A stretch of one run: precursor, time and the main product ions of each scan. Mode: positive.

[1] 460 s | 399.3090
95.078(7);
97.067(33);
97.099(10);
113.053(7);
125.035(7);
125.059(68);
131.053(7);
143.069(100);
144.076(8);
145.107(7);
221.229(23);
239.205(17);
239.233(32);
240.235(8);
279.260(8);
356.312(7);
381.310(15);
381.350(13);
382.354(12);
397.286(11);
397.386(9);
399.303(72)

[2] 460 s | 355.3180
89.044(12);
129.074(16);
157.116(13);
169.152(11);
193.139(10);
193.172(15);
235.242(12);
237.229(13);
245.231(14);
251.268(10);
253.223(23);
255.232(16);
275.214(10);
297.223(10);
302.294(14);
313.318(12);
319.301(28);
331.306(34);
332.307(21);
336.867(13);
337.190(13);
355.318(100)

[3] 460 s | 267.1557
97.096(11);
175.111(11);
250.101(8);
250.141(9);
267.153(100)

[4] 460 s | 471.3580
103.039(37);
119.085(47);
123.121(37);
157.117(37);
158.019(36);
161.139(37);
169.050(38);
189.123(45);
231.130(35);
245.213(40);
247.112(39);
265.185(44);
299.206(46);
407.329(40);
423.313(65);
425.340(46);
452.332(65);
453.334(67);
468.380(46);
469.314(54);
469.336(64);
469.367(100)

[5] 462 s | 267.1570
135.115(8);
182.200(5);
209.095(5);
214.957(4);
227.046(7);
250.042(4);
251.191(4);
251.229(5);
265.216(9);
265.246(18);
267.156(100)

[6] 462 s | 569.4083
95.052(5);
97.104(5);
141.148(5);
143.103(5);
168.089(6);
179.105(4);
227.173(5);
247.236(4);
265.250(9);
266.252(10);
283.263(7);
284.239(8);
284.271(12);
313.280(5);
365.139(5);
404.260(5);
551.432(6);
567.235(4);
567.307(9);
567.374(6);
567.464(7);
569.401(100)

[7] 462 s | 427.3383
95.050(14);
107.088(15);
123.121(26);
159.110(19);
189.124(15);
191.180(15);
213.144(20);
233.153(27);
239.162(14);
243.210(13);
255.184(14);
257.178(16);
331.277(17);
339.252(16);
383.330(15);
393.337(17);
407.303(23);
410.289(14);
411.305(17);
411.353(15);
425.338(58);
427.341(100)

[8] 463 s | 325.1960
97.102(13);
109.080(12);
121.104(10);
129.093(16);
143.097(14);
157.120(10);
181.161(21);
213.182(17);
241.219(12);
247.210(12);
247.241(11);
261.193(13);
265.248(83);
266.253(12);
278.126(12);
283.260(52);
284.255(29);
284.293(60);
307.230(11);
308.263(12);
323.237(10);
325.198(100)

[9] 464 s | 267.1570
97.068(12);
112.102(10);
121.099(9);
124.090(10);
191.145(6);
197.128(7);
201.157(8);
205.080(11);
248.243(7);
249.141(23);
265.136(13);
265.232(22);
267.155(100)

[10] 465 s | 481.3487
97.099(12);
107.089(14);
124.101(7);
181.117(7);
189.115(7);
190.060(9);
191.181(7);
202.148(8);
207.109(9);
233.177(6);
273.107(7);
283.156(7);
321.324(8);
344.227(7);
423.342(9);
441.367(8);
463.382(8);
478.317(8);
479.291(10);
479.330(18);
479.375(15);
481.354(100)

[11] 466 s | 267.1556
109.064(6);
127.063(9);
138.130(6);
223.200(6);
233.157(7);
247.247(12);
248.135(10);
249.131(5);
265.130(3);
265.248(7);
267.154(100)

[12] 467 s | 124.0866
103.565(9);
120.981(20);
124.087(100)

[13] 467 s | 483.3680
123.117(22);
125.102(28);
135.036(19);
137.136(23);
143.107(18);
159.122(16);
166.110(17);
175.111(16);
189.128(16);
190.109(16);
207.094(30);
213.099(19);
225.110(16);
227.118(33);
239.233(18);
271.245(16);
299.260(27);
303.198(17);
325.273(18);
326.281(20);
463.382(23);
481.341(100)

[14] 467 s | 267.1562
150.119(14);
163.145(16);
168.851(5);
251.221(8);
265.089(11);
265.243(32);
267.159(100)

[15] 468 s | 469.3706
89.060(55);
97.053(49);
110.105(63);
111.112(68);
159.126(52);
168.104(53);
187.132(54);
196.217(49);
229.072(53);
231.215(52);
245.141(75);
259.178(48);
260.172(71);
296.242(66);
313.084(65);
380.253(58);
435.292(54);
451.263(68);
453.341(81);
467.287(100);
467.355(92);
469.374(62)

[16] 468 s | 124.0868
123.085(10);
124.087(100);
124.337(3)

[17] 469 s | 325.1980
111.075(14);
115.078(10);
149.129(8);
165.082(12);
191.183(7);
202.123(7);
207.177(16);
227.186(8);
243.214(7);
245.232(13);
247.206(7);
247.231(10);
248.242(4);
265.225(13);
265.245(8);
269.144(7);
284.266(11);
305.200(6);
309.275(7);
310.324(4);
323.232(6);
325.197(100)

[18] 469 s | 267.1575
98.958(13);
135.118(9);
209.127(9);
247.191(10);
249.140(9);
267.155(100)

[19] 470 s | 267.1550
152.111(10);
205.093(9);
207.136(11);
267.155(100)

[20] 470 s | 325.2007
97.095(60);
121.098(74);
125.123(100);
165.077(43);
247.242(50);
270.132(69);
283.286(63);
284.243(49);
289.169(50);
307.305(22)

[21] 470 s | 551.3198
163.077(6);
165.092(8);
167.073(5);
187.100(5);
191.074(6);
192.127(6);
192.231(5);
215.146(6);
227.173(6);
293.198(7);
338.123(5);
449.224(7);
451.270(9);
477.247(6);
478.143(7);
485.344(5);
495.212(8);
548.426(8);
549.337(24);
549.381(33);
549.474(7);
551.320(100)

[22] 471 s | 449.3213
96.051(5);
151.111(7);
161.099(8);
163.151(5);
193.085(5);
229.154(7);
229.194(4);
231.205(6);
245.202(6);
299.203(6);
309.247(4);
346.357(7);
372.177(6);
411.252(6);
421.511(7);
429.291(6);
429.366(5);
431.297(4);
432.331(4);
447.339(10);
447.396(4);
449.322(100)

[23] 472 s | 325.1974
95.084(10);
139.109(11);
139.150(8);
147.118(7);
165.158(9);
167.148(9);
169.197(8);
171.119(7);
186.221(7);
247.236(10);
265.250(5);
308.263(5);
323.176(6);
323.296(4);
325.199(100)

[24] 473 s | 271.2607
89.053(12);
89.066(23);
108.075(13);
139.110(17);
149.105(4);
169.045(10);
251.228(9);
253.242(14);
255.160(11);
269.244(14);
271.264(100)

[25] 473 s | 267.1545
98.990(66);
207.176(93);
209.109(100);
221.148(82);
228.190(77);
249.143(52);
249.199(82)

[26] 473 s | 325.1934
111.122(58);
125.100(68);
157.103(100);
167.084(58);
167.140(79);
183.106(57);
221.175(51);
233.028(86);
269.139(57);
306.156(93);
309.247(67)

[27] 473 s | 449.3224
95.087(13);
139.056(11);
169.085(19);
187.151(25);
189.085(14);
237.051(11);
261.190(20);
261.216(14);
279.250(13);
291.233(16);
293.251(11);
348.229(14);
393.320(10);
401.331(29);
418.327(14);
428.332(20);
429.306(11);
432.370(13);
446.306(11);
447.111(14);
447.343(16);
449.316(100)

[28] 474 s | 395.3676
81.069(9);
95.052(10);
95.081(9);
105.071(12);
107.088(13);
143.093(11);
159.108(20);
174.123(10);
199.137(9);
208.119(9);
213.162(16);
223.163(13);
241.194(12);
243.993(9);
255.207(23);
271.263(11);
287.275(9);
288.268(11);
375.291(10);
377.357(9);
393.278(12);
395.364(100)

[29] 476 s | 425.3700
85.035(34);
109.102(35);
133.103(29);
153.098(36);
161.131(30);
163.111(25);
175.150(43);
177.163(27);
180.990(41);
187.146(26);
199.146(40);
205.159(41);
208.225(28);
233.214(26);
246.236(43);
266.247(27);
271.239(28);
407.362(57);
408.372(28);
409.344(35);
423.323(27);
425.373(100)

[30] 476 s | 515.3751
105.070(19);
161.113(26);
163.077(23);
187.120(31);
187.144(29);
188.152(26);
189.114(38);
191.178(39);
192.175(25);
217.110(19);
219.138(22);
247.165(19);
257.175(22);
257.213(24);
265.242(22);
283.259(21);
437.353(33);
497.405(35);
498.345(22);
512.425(81);
513.443(19);
515.370(100)

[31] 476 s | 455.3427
95.084(19);
110.092(15);
125.131(19);
155.088(20);
159.108(15);
164.065(16);
169.042(15);
171.093(22);
177.142(15);
177.168(29);
189.156(14);
191.160(17);
205.184(28);
221.186(18);
243.209(16);
256.249(17);
317.206(17);
323.272(16);
337.292(16);
353.387(18);
427.359(18);
453.326(100)

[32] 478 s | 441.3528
96.059(6);
111.086(5);
117.091(5);
161.108(6);
163.057(5);
191.116(5);
205.157(4);
245.174(5);
247.132(4);
249.174(4);
261.184(4);
275.175(5);
297.193(5);
325.258(5);
347.359(4);
365.314(5);
403.356(5);
423.311(8);
425.336(27);
439.317(9);
439.346(9);
441.354(100)

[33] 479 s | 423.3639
107.083(37);
119.088(62);
123.116(49);
147.122(34);
177.104(32);
177.156(32);
180.995(82);
191.158(42);
201.172(39);
203.193(30);
217.204(66);
237.045(38);
243.216(49);
246.216(36);
258.188(33);
273.221(39);
311.134(36);
393.373(34);
405.360(100);
406.330(53);
407.335(57);
421.253(39)

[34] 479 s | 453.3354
95.087(68);
109.098(91);
121.099(53);
127.075(55);
179.153(71);
183.138(61);
197.110(66);
201.168(61);
227.090(69);
235.182(69);
245.116(72);
263.190(56);
267.226(71);
323.233(56);
401.214(68);
415.252(56);
419.391(79);
427.336(77);
435.353(58);
435.381(90);
451.312(93);
451.348(100)

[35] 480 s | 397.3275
81.072(10);
94.074(14);
109.100(11);
151.116(10);
155.109(12);
157.076(9);
163.150(13);
165.127(12);
172.109(11);
173.139(11);
243.153(10);
270.244(9);
321.295(10);
337.095(8);
337.297(10);
379.299(9);
380.404(9);
381.324(13);
382.321(9);
395.362(20);
395.404(10);
397.324(100)

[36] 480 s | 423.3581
109.081(21);
109.100(20);
133.096(23);
139.069(21);
157.060(21);
173.085(24);
180.988(77);
189.152(24);
191.117(26);
203.180(28);
215.161(40);
232.204(27);
237.046(55);
247.198(30);
255.221(21);
267.120(28);
293.123(19);
297.255(20);
349.185(25);
367.168(47);
421.314(25);
423.363(100)

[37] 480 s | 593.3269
133.107(10);
175.091(10);
193.056(10);
250.170(11);
251.099(13);
257.029(18);
262.988(12);
275.148(10);
293.224(11);
299.124(11);
354.290(10);
407.124(14);
411.344(13);
481.194(17);
537.249(18);
537.277(17);
552.348(11);
575.462(16);
577.440(11);
591.333(13);
591.377(13);
593.334(100)

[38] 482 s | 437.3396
105.055(2);
151.109(2);
173.101(2);
183.128(1);
187.149(2);
189.160(3);
192.137(2);
203.179(1);
209.154(2);
213.163(2);
215.143(2);
249.171(2);
282.142(2);
295.207(2);
313.247(2);
324.281(2);
329.246(1);
401.319(2);
419.397(1);
421.357(3);
435.326(2);
437.340(100)

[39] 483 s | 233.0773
107.084(25);
233.074(100)

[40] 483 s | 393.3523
93.069(17);
111.109(23);
113.137(24);
133.102(31);
137.133(21);
139.153(19);
145.096(32);
147.117(20);
149.118(22);
151.136(23);
157.096(27);
157.112(23);
165.161(21);
171.115(19);
203.180(17);
213.164(30);
255.209(41);
278.244(17);
279.291(20);
309.239(40);
352.239(18);
393.351(100)

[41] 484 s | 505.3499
97.063(3);
127.075(4);
163.089(3);
195.139(3);
203.135(3);
243.073(3);
247.199(3);
249.117(4);
261.184(4);
289.204(3);
303.184(3);
333.298(3);
343.280(3);
346.301(3);
380.348(3);
392.253(3);
473.384(3);
481.360(3);
485.372(5);
503.333(5);
503.361(10);
505.344(100)

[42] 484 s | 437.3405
95.079(1);
153.145(1);
161.123(1);
173.126(2);
188.151(1);
191.174(2);
192.094(1);
196.104(1);
221.107(1);
227.142(1);
269.125(1);
281.130(1);
300.195(1);
364.284(1);
376.364(1);
419.327(2);
419.396(2);
421.301(1);
421.329(2);
421.373(1);
422.304(2);
437.340(100)

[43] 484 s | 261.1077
203.132(4);
261.109(100)

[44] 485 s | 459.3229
111.113(2);
159.116(3);
161.098(2);
194.070(3);
233.200(3);
244.188(2);
247.173(4);
259.203(3);
275.245(3);
303.211(4);
395.259(2);
412.371(3);
430.304(2);
439.354(11);
440.289(3);
440.366(5);
441.336(5);
441.377(2);
442.344(2);
457.312(3);
457.365(11);
459.321(100)

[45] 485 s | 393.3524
81.066(33);
91.030(38);
95.088(31);
97.105(38);
122.099(33);
147.102(38);
159.104(48);
161.130(37);
162.085(36);
167.035(45);
171.120(56);
174.138(36);
185.080(44);
189.175(38);
199.145(100);
213.127(40);
239.147(35);
247.250(31);
255.218(47);
269.228(33);
301.289(31);
391.278(37)

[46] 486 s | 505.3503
162.059(70);
179.111(44);
179.149(55);
231.088(44);
236.125(55);
247.240(52);
286.215(56);
293.123(62);
312.214(40);
325.283(47);
337.110(78);
365.265(42);
377.302(47);
414.389(70);
417.284(40);
444.366(43);
445.349(62);
462.328(47);
463.311(47);
468.394(46);
482.368(58);
502.372(100)

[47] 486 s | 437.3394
109.068(6);
111.031(6);
111.116(5);
143.061(12);
174.141(5);
175.111(6);
183.137(5);
207.183(5);
215.127(7);
225.176(4);
227.184(6);
229.092(6);
233.217(5);
297.183(5);
395.340(5);
399.376(6);
419.348(7);
419.392(6);
421.285(5);
421.338(5);
435.335(7);
437.340(100)

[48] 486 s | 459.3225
97.103(32);
106.050(23);
109.069(26);
125.130(31);
171.132(24);
200.110(29);
233.157(25);
245.228(23);
249.191(23);
271.246(27);
290.701(25);
315.242(36);
343.286(24);
411.356(29);
412.354(26);
421.326(23);
422.323(22);
439.255(25);
439.362(71);
440.357(37);
457.328(100);
457.364(90)

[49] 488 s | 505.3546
136.149(9);
178.120(8);
181.184(12);
249.181(7);
251.118(8);
284.066(8);
287.140(9);
312.969(5);
331.318(10);
345.209(6);
345.270(8);
435.328(10);
445.071(7);
461.341(10);
463.307(7);
464.267(9);
481.250(9);
484.374(7);
489.291(11);
489.357(6);
503.387(16);
505.358(100)

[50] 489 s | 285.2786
85.101(23);
107.090(13);
153.125(11);
171.127(14);
187.173(11);
201.173(12);
230.004(7);
265.254(13);
267.206(11);
285.283(100)

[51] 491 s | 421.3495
89.061(13);
99.083(18);
155.172(15);
165.133(17);
179.099(13);
229.155(17);
230.196(18);
241.212(14);
243.204(13);
255.150(16);
265.185(15);
284.211(17);
295.207(14);
312.187(19);
324.279(13);
325.277(14);
356.365(13);
380.353(14);
400.234(14);
419.320(13);
419.368(14);
421.344(100)

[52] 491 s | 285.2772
93.069(63);
95.080(54);
101.057(64);
103.076(77);
125.124(53);
139.111(27);
154.079(69);
187.167(94);
191.131(73);
201.117(67);
219.196(100);
242.129(34);
283.255(73)

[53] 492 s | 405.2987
140.069(9);
165.111(9);
171.102(9);
177.889(5);
206.143(8);
261.071(7);
281.241(5);
287.240(4);
335.145(6);
337.102(10);
385.345(11);
403.259(6);
403.332(15);
405.297(100)

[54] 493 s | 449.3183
79.984(6);
160.113(5);
205.191(8);
249.213(6);
260.029(7);
293.128(5);
349.308(4);
383.363(6);
401.385(4);
409.292(6);
410.296(3);
411.322(9);
412.361(5);
414.329(7);
433.369(6);
434.291(3);
443.349(4);
446.368(5);
447.233(4);
447.310(13);
447.370(9);
449.319(100)

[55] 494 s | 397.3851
119.062(20);
135.115(36);
169.102(22);
170.103(24);
180.159(22);
181.195(23);
189.159(40);
191.179(25);
225.063(23);
230.201(23);
240.177(21);
243.209(23);
265.236(30);
278.255(25);
286.231(34);
287.282(38);
301.290(22);
341.317(22);
343.316(21);
395.341(32);
395.375(24);
397.382(100)

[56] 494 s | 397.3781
95.088(19);
99.077(13);
149.137(13);
157.107(17);
161.132(28);
173.120(16);
175.134(13);
177.174(16);
189.146(13);
189.166(13);
199.075(16);
203.123(18);
203.182(19);
229.137(13);
234.236(16);
261.262(14);
265.254(17);
272.263(15);
301.284(33);
395.310(21);
395.350(28);
397.376(100)

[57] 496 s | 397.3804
95.076(17);
109.095(22);
135.117(24);
139.072(16);
159.111(19);
161.142(14);
165.154(14);
175.148(20);
176.151(13);
189.117(13);
189.166(22);
211.236(12);
257.172(15);
257.211(14);
275.275(14);
287.274(13);
315.295(17);
381.325(13);
395.191(13);
395.218(14);
395.361(23);
397.383(100)

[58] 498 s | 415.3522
95.087(6);
151.123(5);
159.114(8);
173.128(8);
175.110(9);
179.121(4);
193.122(4);
217.155(4);
229.155(5);
233.217(7);
255.207(4);
262.245(4);
271.202(5);
273.256(4);
315.248(4);
355.308(4);
395.426(4);
396.341(4);
397.345(7);
413.287(6);
413.375(7);
415.356(100)

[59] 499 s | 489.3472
107.084(2);
177.104(2);
189.085(2);
195.122(3);
233.055(4);
233.112(39);
234.115(5);
234.208(2);
235.118(3);
236.146(3);
251.121(3);
251.228(3);
303.223(2);
391.288(2);
411.349(3);
411.378(2);
424.375(3);
430.339(2);
475.374(2);
487.292(4);
487.333(5);
489.351(100)

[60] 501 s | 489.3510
142.171(4);
163.072(6);
177.122(3);
189.098(8);
195.139(6);
209.105(7);
233.075(8);
233.110(47);
234.112(11);
235.099(7);
235.120(4);
236.110(6);
274.145(4);
299.073(5);
299.250(6);
325.049(8);
415.367(3);
445.422(5);
451.311(4);
487.256(7);
487.349(17);
489.353(100)

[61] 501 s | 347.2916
329.160(95);
345.239(100);
345.313(100)

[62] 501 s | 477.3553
187.155(2);
207.063(3);
223.133(3);
227.135(5);
241.144(4);
279.237(2);
291.260(2);
295.364(2);
349.314(4);
377.154(4);
388.270(1);
420.287(2);
437.349(3);
475.338(3);
475.369(3);
477.351(100)

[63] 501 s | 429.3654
117.067(17);
123.084(17);
147.068(16);
147.119(15);
151.151(21);
158.107(15);
159.073(14);
173.095(15);
175.113(16);
193.129(14);
197.120(15);
201.163(14);
216.143(14);
221.155(14);
229.159(13);
275.243(14);
393.358(27);
411.355(29);
416.502(18);
427.309(37);
427.360(47);
429.364(100)

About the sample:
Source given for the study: environmental samples
MS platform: maXis
Study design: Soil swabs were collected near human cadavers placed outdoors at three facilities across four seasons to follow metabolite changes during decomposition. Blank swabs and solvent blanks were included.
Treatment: cadaver decomposition
Material: soil swab near human cadaver
Method: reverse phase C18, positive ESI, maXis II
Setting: temperate forest facility
Study: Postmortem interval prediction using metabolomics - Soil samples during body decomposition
